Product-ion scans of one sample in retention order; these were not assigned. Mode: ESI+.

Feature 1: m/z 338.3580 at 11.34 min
(69.0701 13.0)  (81.0700 19.0)  (83.0860 43.9)  (85.1010 11.3)  (95.0867 23.3)  (97.0663 9.0)  (97.1017 34.8)  (100.0752 16.1)  (109.1020 18.7)  (111.0818 9.8)  (111.1176 34.9)  (114.0916 19.0)  (121.1021 23.9)  (123.1173 15.8)  (125.0951 12.7)  (125.1345 10.6)  (128.1079 22.7)  (135.1177 31.7)  (139.1123 9.0)  (142.1227 10.3)  (149.1323 26.3)  (156.1388 11.9)  (163.1469 16.0)  (170.1521 9.0)  (177.1649 10.0)  (181.1588 9.4)  (198.1841 11.4)  (212.2009 11.2)  (256.2629 100.0)  (257.2673 25.0)  (268.2650 12.0)  (298.3109 12.4)  (303.3051 66.5)  (304.3080 15.8)  (321.3147 95.2)  (322.3189 24.1)

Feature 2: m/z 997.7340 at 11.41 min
(997.5715 0.5)  (997.6108 0.6)  (997.6994 100.0)  (997.7932 2.8)

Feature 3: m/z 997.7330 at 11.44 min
(997.6026 1.2)  (997.7004 100.0)  (997.7984 2.8)

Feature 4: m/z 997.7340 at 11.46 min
(997.5976 0.9)  (997.6990 100.0)  (997.7996 2.1)

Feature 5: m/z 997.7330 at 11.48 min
(997.6062 0.7)  (997.6992 100.0)  (997.7987 2.5)

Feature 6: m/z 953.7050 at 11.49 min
(953.5031 0.7)  (953.5754 0.6)  (953.6735 100.0)  (953.7745 1.8)

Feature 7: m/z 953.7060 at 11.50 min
(953.5036 0.7)  (953.6737 100.0)  (953.7720 2.0)

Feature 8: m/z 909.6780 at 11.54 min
(909.5443 1.0)  (909.6474 100.0)  (909.7446 2.0)

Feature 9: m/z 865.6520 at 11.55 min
(797.5153 100.0)

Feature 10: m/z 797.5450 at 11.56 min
(89.0598 32.4)  (133.0868 46.2)  (519.2938 100.0)

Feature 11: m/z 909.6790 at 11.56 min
(909.5493 2.1)  (909.6475 100.0)  (909.7368 2.6)

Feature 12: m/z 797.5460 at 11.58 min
(184.0741 86.9)  (519.2941 100.0)  (778.5366 62.2)  (779.5410 42.1)

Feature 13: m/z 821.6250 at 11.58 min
(184.0728 100.0)  (313.2683 81.4)  (327.2940 40.0)  (595.4903 67.9)  (596.4897 44.3)  (761.4525 42.0)  (819.4005 43.4)

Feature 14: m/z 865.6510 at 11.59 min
(184.0705 59.1)  (313.2698 52.4)  (349.2411 22.4)  (467.3750 28.7)  (573.4808 43.2)  (587.4621 45.1)  (599.5011 26.0)  (605.4776 100.0)  (606.4899 36.5)  (607.4811 44.2)  (611.2271 26.2)  (612.2591 20.3)  (613.1844 23.3)  (617.4659 23.3)  (641.5054 78.0)  (642.5150 30.0)  (694.1321 32.9)  (703.2691 24.7)  (713.6952 21.2)  (763.2785 23.7)  (780.2756 21.2)  (783.3156 20.5)  (821.3823 23.7)  (825.3377 23.2)  (838.5898 22.2)  (843.5112 21.0)  (851.4427 25.5)  (856.4801 30.9)  (857.4682 23.4)  (858.4835 25.7)

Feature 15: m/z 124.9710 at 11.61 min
(51.9642 20.3)  (67.9333 9.0)  (75.9972 26.6)  (83.0605 93.2)  (84.0467 100.0)  (84.9379 11.3)  (85.0050 51.8)  (85.0119 22.8)  (85.0283 19.7)  (85.9432 9.0)  (94.0551 9.0)  (96.9683 14.7)  (100.0123 14.1)  (100.1117 18.5)  (109.9677 75.7)  (112.9551 9.0)  (113.9599 27.7)

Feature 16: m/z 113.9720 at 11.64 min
(58.0668 9.6)  (59.0724 17.4)  (72.0451 8.5)  (72.9377 11.2)  (72.9920 10.9)  (76.9350 13.7)  (78.8846 33.4)  (80.8754 10.6)  (81.9963 28.7)  (82.9552 10.9)  (82.9939 9.9)  (83.9933 30.0)  (84.9146 12.0)  (91.0026 100.0)  (91.9980 27.3)  (92.9989 38.6)  (99.0026 17.7)  (105.9437 18.8)

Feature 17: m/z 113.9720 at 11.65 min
(59.0712 29.7)  (74.9285 9.8)  (74.9363 10.5)  (77.0383 39.0)  (81.9851 10.6)  (81.9937 69.4)  (82.9948 53.9)  (83.9954 18.1)  (90.0020 11.8)  (91.0011 100.0)  (91.9301 13.7)  (92.0002 81.3)  (92.9972 52.2)  (103.9484 19.3)  (103.9562 11.3)  (108.0677 11.0)

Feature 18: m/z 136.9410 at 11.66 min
(80.9751 21.4)  (96.9610 2.1)  (98.9619 95.9)  (98.9845 100.0)  (116.9752 3.0)

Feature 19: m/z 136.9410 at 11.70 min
(80.9749 16.1)  (96.9620 2.3)  (98.9621 67.2)  (98.9849 100.0)  (116.9740 2.3)

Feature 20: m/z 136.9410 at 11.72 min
(80.9737 18.8)  (96.9613 2.1)  (98.9617 54.2)  (98.9845 100.0)  (116.9710 3.5)

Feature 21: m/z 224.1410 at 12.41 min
(58.0650 3.2)  (60.0805 2.6)  (77.0397 2.1)  (79.0531 6.5)  (93.0704 27.4)  (97.9695 11.5)  (101.9492 5.3)  (103.0555 2.1)  (119.0490 4.1)  (121.0654 25.6)  (137.9620 3.9)  (141.9583 8.2)  (145.9283 2.3)  (165.0556 100.0)  (166.0561 9.1)  (167.9142 10.8)

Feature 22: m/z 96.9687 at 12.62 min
(66.2395 20.8)  (80.9727 100.0)

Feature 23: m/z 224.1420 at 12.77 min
(60.0797 3.7)  (79.0547 6.7)  (93.0703 37.6)  (97.9685 13.1)  (101.9480 11.3)  (113.9634 3.4)  (119.0501 6.5)  (121.0650 34.1)  (122.0677 4.4)  (137.9659 2.2)  (138.9722 3.8)  (141.9376 2.2)  (141.9583 6.1)  (149.9055 3.1)  (153.9119 2.3)  (165.0555 100.0)  (165.9148 2.5)  (166.0596 14.4)  (167.9098 4.1)  (167.9198 3.2)  (182.9647 2.9)  (185.9026 2.1)  (190.9332 5.0)

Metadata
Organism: Camellia sinensis
Sample: material: green tea
Data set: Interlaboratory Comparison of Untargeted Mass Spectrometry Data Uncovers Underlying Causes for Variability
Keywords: natural products, green tea, comparison
MassIVE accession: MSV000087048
